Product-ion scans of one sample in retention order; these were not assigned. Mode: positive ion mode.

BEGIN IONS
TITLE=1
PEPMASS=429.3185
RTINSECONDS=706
429.3182 100
123.0414 9
209.0797 8
427.3074 7
321.1574 5
223.0915 4
END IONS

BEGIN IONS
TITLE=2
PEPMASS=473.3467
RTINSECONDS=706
473.3456 100
123.0403 14
197.0790 9
471.3348 6
195.0987 6
209.0790 5
END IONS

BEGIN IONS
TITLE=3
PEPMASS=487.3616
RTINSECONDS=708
487.3607 100
123.0417 5
297.1291 4
198.0807 3
197.0769 3
181.0833 3
431.3620 3
END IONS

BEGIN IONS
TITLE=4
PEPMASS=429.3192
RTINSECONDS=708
429.3185 100
123.0409 7
197.0749 6
223.0946 5
137.0548 5
END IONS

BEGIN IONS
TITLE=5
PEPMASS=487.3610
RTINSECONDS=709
487.3622 100
123.0400 8
197.0779 6
223.0874 6
195.1025 5
181.0857 4
485.2186 4
193.0800 4
239.0898 4
485.3436 4
179.0626 4
267.1194 4
END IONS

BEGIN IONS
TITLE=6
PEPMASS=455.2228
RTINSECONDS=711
455.2251 100
209.0735 73
267.1216 64
295.1560 63
123.0407 46
181.0832 45
121.0614 44
END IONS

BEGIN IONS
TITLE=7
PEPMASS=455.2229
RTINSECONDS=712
209.0812 100
455.2234 85
267.1216 56
197.0788 52
251.1253 49
163.0741 47
137.0579 47
121.0620 45
164.0771 43
265.1074 42
179.0626 41
235.1267 39
255.1191 37
123.0407 36
327.1577 36
195.0995 33
323.1506 33
END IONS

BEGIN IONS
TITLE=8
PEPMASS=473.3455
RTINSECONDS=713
473.3460 100
123.0404 13
181.0829 13
255.1183 7
471.3281 7
471.2732 6
223.0922 5
209.0795 5
179.0671 5
END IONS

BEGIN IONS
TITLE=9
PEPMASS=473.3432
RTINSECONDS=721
473.3457 100
471.3261 16
123.0412 15
193.0830 9
137.0572 7
179.0672 7
209.0772 6
124.0426 6
195.1033 6
181.0838 6
223.0926 6
191.0665 6
END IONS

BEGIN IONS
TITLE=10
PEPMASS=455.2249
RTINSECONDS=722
123.0418 100
209.0773 64
323.1442 52
251.1231 49
137.0552 44
237.1129 40
193.0809 35
325.1584 35
179.0681 33
197.0756 32
453.2679 28
211.0946 27
221.1062 27
164.0847 26
121.0618 25
END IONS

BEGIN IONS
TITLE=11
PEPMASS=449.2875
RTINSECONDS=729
449.2890 100
90.9772 8
447.2888 8
158.9619 5
END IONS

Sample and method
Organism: Homo sapiens
Mass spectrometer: maXis
Treatment: storage in freezer for 1 month
Material: urine
Study: Urine Storage Study 5.16.22
Keywords: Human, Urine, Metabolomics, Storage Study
